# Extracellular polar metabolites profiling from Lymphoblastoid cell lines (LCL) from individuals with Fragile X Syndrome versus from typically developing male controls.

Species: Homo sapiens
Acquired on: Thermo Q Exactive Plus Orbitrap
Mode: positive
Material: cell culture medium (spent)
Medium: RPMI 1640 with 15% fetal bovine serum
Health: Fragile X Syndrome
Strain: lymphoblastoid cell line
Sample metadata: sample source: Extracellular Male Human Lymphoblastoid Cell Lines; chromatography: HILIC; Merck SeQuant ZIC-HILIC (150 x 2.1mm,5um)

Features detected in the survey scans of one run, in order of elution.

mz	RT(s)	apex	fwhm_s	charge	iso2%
185.128	92	3.0e4	73	-	-
114.104	92	2.8e4	22	-	-
551.550	92	2.4e4	9	-	-
285.334	92	2.1e4	28	-	-
220.119	94	2.9e4	42	-	-
210.124	94	2.7e4	16	-	-
96.064	94	2.2e4	15	-	-
202.207	94	1.8e4	10	-	-
206.103	95	3.3e4	35	-	-
532.353	95	2.8e4	22	-	-
84.064	95	2.8e4	9	-	-
197.128	95	2.5e4	32	-	-
144.077	95	2.4e4	50	-	-
126.074	95	2.1e4	19	-	-
182.190	97	4.4e4	66	-	-
176.093	97	4.0e4	121	-	-
150.991	97	3.1e4	25	-	-
152.093	97	2.6e4	19	-	-
156.113	97	2.6e4	12	-	-
133.063	97	2.6e4	22	-	-
142.061	97	2.2e4	16	-	-
187.108	98	2.4e4	15	-	-
157.994	98	2.2e4	23	-	-
127.061	100	3.1e4	19	-	-
79.022	100	2.8e4	48	-	-
199.108	100	2.8e4	13	-	-
212.164	100	2.7e4	25	-	-
180.067	100	2.4e4	18	-	-
141.051	100	2.4e4	23	-	-
526.477	100	2.4e4	20	-	-
161.165	101	3.2e4	34	-	-
314.269	101	3.0e4	28	-	-
198.112	101	2.8e4	34	-	-
159.168	101	2.2e4	12	-	-
99.067	104	3.7e4	111	-	-
86.084	104	3.7e4	20	-	-
184.108	104	3.1e4	60	-	-
133.105	105	2.6e4	34	-	-
94.045	105	2.4e4	20	-	-
214.108	105	2.3e4	19	-	-
216.124	107	2.8e4	9	-	-
241.179	107	2.7e4	16	-	-
183.088	107	2.6e4	41	-	-
228.123	107	2.6e4	18	-	-
74.099	108	3.8e4	15	-	-
215.154	108	3.7e4	25	-	-
206.139	108	3.3e4	96	-	-
125.090	108	3.1e4	61	-	-
283.175	108	3.0e4	19	-	-
312.362	108	2.5e4	7	-	-
259.201	108	2.5e4	6	-	-
261.121	108	2.5e4	16	-	-
187.098	110	4.0e4	102	-	-
114.105	110	2.6e4	7	-	-
156.113	110	2.1e4	6	-	-
371.351	111	1.0e5	10	-	-
388.378	111	5.7e4	7	-	-
171.185	111	3.0e4	20	-	-
168.158	111	2.9e4	25	-	-
230.248	111	2.8e4	10	-	-
174.007	111	2.6e4	53	-	-
185.184	111	2.3e4	13	-	-
486.345	113	1.2e5	10	1	-
475.296	113	9.2e4	9	-	-
234.185	113	2.9e4	98	-	-
147.065	113	2.9e4	7	-	-
164.143	113	2.8e4	19	-	-
116.962	113	2.2e4	12	-	-
492.323	114	7.7e4	7	-	-
406.388	114	6.3e4	10	-	-
392.373	114	5.9e4	6	-	-
364.342	114	5.1e4	10	-	-
517.387	114	4.3e4	7	-	-
716.529	114	3.9e4	6	-	-
436.399	114	3.8e4	6	-	-
546.436	114	3.6e4	7	-	-
188.110	114	3.2e4	48	-	-
88.095	114	2.7e4	39	-	-
531.404	116	6.5e4	9	-	-
452.394	116	5.2e4	16	-	-
378.357	116	4.6e4	7	-	-
510.436	116	4.1e4	12	-	-
74.099	116	4.0e4	12	-	-
629.299	116	3.5e4	7	-	-
702.213	117	1.1e5	10	1	48
355.069	117	7.6e4	9	-	-
680.479	117	7.1e4	12	-	-
850.249	117	4.3e4	7	-	-
422.383	117	4.2e4	13	-	-
371.101	119	2.0e5	9	1	-
133.101	119	1.8e5	13	-	-
663.453	119	1.7e5	15	1	-
628.194	119	1.6e5	10	1	34
190.050	119	1.5e5	12	-	-
223.063	119	1.4e5	10	-	-
554.175	119	1.1e5	9	1	-
167.034	119	8.4e4	10	-	-
463.130	119	7.8e4	7	-	-
445.119	119	7.7e4	9	-	-
610.183	119	7.6e4	17	1	-
776.231	119	7.0e4	7	1	66
408.368	119	5.4e4	16	-	-
625.214	119	4.8e4	6	-	-
71.086	119	4.6e4	7	-	-
113.133	119	4.0e4	6	-	-
121.029	119	4.0e4	7	-	-
634.321	119	3.3e4	6	-	-
248.059	119	2.9e4	6	-	-
484.190	120	3.5e5	10	1	-
529.247	120	3.5e5	10	1	-
585.270	120	2.6e5	9	1	-
309.159	120	2.4e5	7	-	-
279.159	120	2.4e5	13	-	-
399.250	120	2.1e5	10	1	-
91.055	120	2.0e5	19	-	-
808.584	120	1.4e5	12	1	-
226.180	120	1.1e5	12	-	-
297.082	120	1.1e5	9	-	-
544.326	120	1.0e5	10	-	-
420.331	120	1.0e5	12	-	-
337.200	120	9.9e4	12	-	-
299.138	120	9.8e4	9	-	-
409.179	120	9.2e4	13	-	-
556.344	120	8.8e4	9	-	-
684.202	120	8.5e4	29	1	-
295.226	120	6.6e4	13	-	-
244.190	120	6.4e4	9	-	-
834.599	120	6.2e4	13	1	-
190.071	120	6.1e4	7	-	-
352.042	120	5.5e4	6	-	-
516.295	120	5.3e4	7	-	-
496.420	120	5.2e4	13	-	-
448.363	120	4.9e4	12	-	-
670.271	120	4.7e4	7	-	-
526.410	120	4.7e4	7	-	-
759.220	120	3.7e4	10	-	-
431.384	121	2.5e5	10	1	-
810.599	121	2.0e5	12	1	-
546.342	121	2.0e5	7	1	-
782.568	121	1.3e5	12	1	-
512.415	121	1.2e5	10	-	-
732.552	121	1.2e5	12	1	-
784.583	121	1.0e5	12	-	-
532.290	121	1.0e5	10	-	-
468.389	121	9.5e4	10	-	-
562.337	121	9.0e4	9	-	-
348.201	121	8.7e4	7	-	-
788.615	121	8.3e4	17	1	-
547.218	121	8.3e4	9	-	-
556.441	121	7.6e4	12	-	-
584.262	121	6.4e4	7	-	-
560.321	121	6.3e4	9	-	-
209.153	121	6.0e4	30	-	-
836.615	121	5.8e4	10	-	-
540.446	121	5.1e4	9	-	-
620.436	121	5.0e4	7	-	-
340.284	121	4.7e4	10	-	-
422.253	121	4.2e4	6	-	-
466.410	121	4.2e4	13	-	-
584.472	121	4.0e4	6	-	-
526.431	121	3.9e4	9	-	-
532.383	121	3.9e4	6	-	-
283.168	123	3.9e5	7	-	-
760.584	123	3.5e5	13	1	13
287.149	123	3.4e5	9	1	-
449.348	123	2.0e5	10	1	-
332.069	123	2.0e5	7	-	-
282.074	123	1.6e5	9	-	-
171.138	123	1.6e5	15	-	-
328.226	123	1.3e5	7	-	-
786.599	123	1.1e5	12	1	-
174.149	123	1.0e5	7	-	-
424.362	123	8.6e4	10	-	-
758.568	123	8.5e4	10	1	-
305.150	123	8.4e4	6	-	-
105.070	123	7.5e4	19	-	-
600.467	123	7.3e4	7	-	-
448.327	123	7.2e4	7	-	-
806.568	123	6.5e4	10	-	-
279.232	123	6.2e4	7	-	-
438.378	123	6.1e4	7	-	-
706.537	123	5.7e4	9	-	-
734.568	123	5.6e4	12	-	-
518.311	123	5.0e4	6	-	-
488.358	123	4.9e4	7	-	-
297.242	123	4.8e4	9	-	-
147.080	123	4.6e4	16	-	-
291.253	123	4.5e4	9	-	-
576.410	123	4.2e4	7	-	-
351.180	123	4.2e4	9	-	-
256.263	123	3.5e4	7	-	-
388.211	123	3.4e4	7	-	-
208.170	123	3.0e4	9	-	-
149.060	124	2.6e5	10	-	-
505.411	124	2.2e5	12	1	-
360.180	124	1.1e5	9	-	-
460.269	124	1.1e5	9	-	-
369.351	124	9.4e4	12	-	-
388.341	124	7.6e4	10	-	-
358.295	124	7.2e4	9	-	-
466.299	124	5.7e4	7	-	-
356.279	124	3.9e4	9	-	-
135.080	124	3.4e4	64	-	-
432.238	126	2.2e5	9	1	-
701.558	126	1.4e5	10	1	-
228.232	126	1.3e5	12	-	-
387.180	126	1.2e5	9	-	-
97.065	126	6.9e4	26	-	-
415.210	126	6.2e4	9	-	-
330.263	126	5.4e4	6	-	-
195.138	126	4.5e4	9	-	-
125.096	126	4.4e4	6	-	-
314.269	126	4.3e4	15	-	-
408.259	126	4.3e4	7	-	-
703.574	127	3.3e5	13	1	16
163.075	127	1.3e5	14	-	-
269.211	127	6.0e4	13	-	-
121.101	127	5.6e4	17	-	-
99.044	127	4.0e4	7	-	-
109.065	127	3.7e4	6	-	-
512.194	129	2.8e5	7	-	-
183.078	129	2.6e5	9	-	-
514.189	129	1.6e5	6	-	-
315.134	129	1.5e5	9	-	-
139.136	129	1.4e5	9	-	-
98.985	129	1.4e5	13	-	-
155.047	129	9.2e4	6	-	-
95.086	129	9.0e4	33	-	-
312.103	129	8.0e4	6	-	-
376.305	129	6.7e4	7	-	-
313.157	129	6.6e4	6	-	-
273.253	129	6.4e4	12	-	-
111.081	129	4.9e4	23	-	-
356.227	129	4.6e4	7	-	-
123.117	129	4.3e4	14	-	-
520.508	130	2.2e5	12	1	-
332.279	130	1.7e5	9	-	-
580.148	130	1.4e5	6	1	-
300.217	130	1.0e5	7	-	-
172.169	130	9.7e4	12	-	-
140.143	130	6.4e4	14	-	-
255.159	130	6.4e4	7	-	-
408.168	130	6.2e4	6	-	-
518.493	130	6.0e4	7	-	-
211.169	130	5.1e4	7	-	-
71.469	130	4.9e4	7	-	-
464.282	132	3.9e5	7	1	-
240.180	132	3.2e5	7	-	-
500.304	132	1.9e5	9	-	-
517.330	132	1.9e5	7	-	-
192.138	132	1.6e5	9	-	-
219.123	132	1.5e5	7	-	-
482.293	132	1.3e5	9	-	-
309.227	132	1.2e5	10	-	-
161.042	132	9.6e4	6	-	-
193.159	132	7.2e4	16	-	-
400.269	132	7.1e4	9	-	-
545.361	132	7.0e4	7	-	-
236.149	132	6.5e4	6	-	-
214.180	132	6.1e4	20	-	-
331.205	132	4.8e4	6	-	-
291.116	133	3.1e5	9	-	-
422.174	133	2.7e5	9	-	-
691.186	133	1.9e5	7	-	-
295.176	133	1.9e5	7	-	-
251.185	133	1.7e5	9	-	-
208.108	133	1.2e5	6	-	-
386.274	133	1.1e5	6	-	-
95.040	133	1.0e5	6	-	-
165.102	133	9.4e4	17	-	-
550.387	133	8.3e4	6	-	-
173.165	133	8.2e4	13	-	-
438.269	133	6.7e4	12	-	-
103.076	133	5.8e4	6	-	-
484.311	133	5.5e4	16	-	-
115.076	133	5.0e4	13	-	-
211.180	133	4.2e4	65	-	-
200.164	133	3.9e4	9	-	-
494.141	134	4.0e5	9	1	-
189.069	134	2.2e5	7	-	-
352.132	134	1.9e5	7	-	-
373.061	134	1.9e5	9	-	-
379.069	134	1.8e5	9	-	-
123.081	134	1.6e5	20	-	-
510.355	134	1.5e5	9	-	-
142.032	134	1.5e5	7	-	-
538.163	134	1.4e5	9	-	-
325.221	134	1.3e5	7	-	-
426.269	134	1.3e5	7	-	-
546.352	134	1.1e5	9	-	-
120.081	134	1.0e5	14	-	-
351.248	134	9.8e4	6	-	-
185.201	134	9.2e4	25	-	-
250.118	134	7.8e4	6	-	-
212.118	134	7.1e4	73	-	-
258.279	134	6.8e4	9	-	-
400.305	134	5.9e4	16	-	-
87.027	134	5.9e4	9	-	-
85.040	134	4.7e4	29	-	-
298.222	134	4.6e4	10	-	-
281.195	136	2.1e5	9	-	-
184.073	136	1.7e5	20	-	-
342.248	136	1.5e5	9	-	-
583.254	136	1.2e5	13	1	-
372.259	136	1.0e5	7	-	-
74.098	136	8.1e4	12	-	-
87.044	136	7.5e4	19	-	-
163.133	136	6.0e4	10	-	-
139.112	136	4.2e4	14	-	-
288.253	137	3.1e5	14	-	-
352.233	137	2.6e5	9	-	-
353.047	137	2.6e5	7	-	-
518.320	137	2.0e5	9	-	-
316.265	137	1.7e5	9	-	-
334.295	137	1.1e5	9	-	-
608.384	137	9.8e4	9	-	-
213.160	137	9.6e4	14	-	-
100.040	137	9.0e4	7	-	-
364.232	137	8.7e4	10	-	-
101.060	137	8.4e4	23	-	-
86.006	137	7.9e4	7	-	-
665.206	137	7.5e4	9	-	-
146.154	137	7.2e4	78	-	-
111.044	137	6.7e4	13	-	-
156.158	137	3.9e4	14	-	-
230.248	139	3.0e5	10	-	-
272.258	139	2.9e5	13	-	-
91.054	139	2.9e5	11	-	-
77.281	139	2.8e5	9	-	-
177.102	139	2.0e5	9	-	-
328.233	139	2.0e5	9	-	-
311.205	139	1.7e5	7	-	-
564.358	139	1.7e5	7	-	-
136.076	139	1.5e5	10	-	-
237.169	139	1.5e5	9	-	-
494.324	139	1.2e5	7	-	-
482.323	139	1.1e5	10	-	-
257.128	139	1.1e5	7	-	-
159.092	139	9.1e4	27	-	-
482.360	139	8.4e4	9	-	-
371.326	139	8.0e4	6	-	-
113.030	139	7.9e4	7	-	-
358.243	139	7.6e4	10	-	-
272.106	139	7.1e4	13	-	-
306.091	139	6.9e4	12	-	-
171.145	139	5.8e4	14	-	-
758.220	139	5.4e4	61	-	-
172.112	139	5.0e4	19	-	-
150.091	139	4.6e4	10	-	-
476.306	140	4.0e5	7	-	-
347.082	140	3.1e5	7	-	-
353.090	140	2.3e5	12	-	-
520.332	140	2.3e5	7	-	-
468.307	140	1.7e5	7	-	-
198.185	140	1.3e5	7	-	-
354.184	140	1.2e5	6	-	-
287.081	140	1.1e5	9	-	-
109.101	140	9.4e4	40	-	-
231.149	140	9.3e4	20	-	-
196.133	140	6.8e4	6	-	-
181.133	140	3.7e4	13	-	-
450.321	142	1.9e5	7	-	-
289.248	142	1.8e5	6	-	-
304.248	142	1.7e5	12	-	-
686.230	142	9.1e4	9	-	-
180.174	142	7.8e4	6	-	-
343.295	143	2.8e5	7	-	-
414.299	143	2.8e5	9	1	-
432.310	143	2.6e5	9	1	-
333.144	143	1.9e5	7	-	-
193.143	143	9.9e4	7	-	-
211.144	143	8.5e4	9	-	-
727.397	143	6.2e4	7	-	-
150.128	143	5.0e4	17	-	-
81.070	143	4.7e4	54	-	-
495.378	145	3.4e5	9	1	-
297.190	145	1.6e5	7	-	-
314.217	145	1.4e5	9	-	-
533.325	145	1.4e5	6	-	-
318.227	145	1.2e5	7	-	-
371.227	145	1.1e5	6	-	-
393.209	145	9.5e4	6	-	-
103.087	145	6.5e4	44	-	-
240.232	145	6.4e4	9	-	-
236.128	145	5.9e4	12	-	-
165.138	145	4.9e4	12	-	-
106.086	145	4.9e4	45	-	-
83.086	145	4.5e4	64	-	-
225.123	145	4.4e4	77	-	-
327.201	146	3.1e5	6	-	-
212.164	146	2.8e5	6	-	-
229.154	146	2.5e5	6	-	-
321.101	146	1.7e5	6	-	-
230.175	146	1.1e5	6	-	-
403.425	146	1.1e5	9	-	-
348.274	146	8.6e4	9	-	-
349.183	146	7.8e4	7	-	-
358.233	146	6.1e4	10	-	-
313.175	146	6.1e4	10	-	-
198.112	146	3.7e4	10	-	-
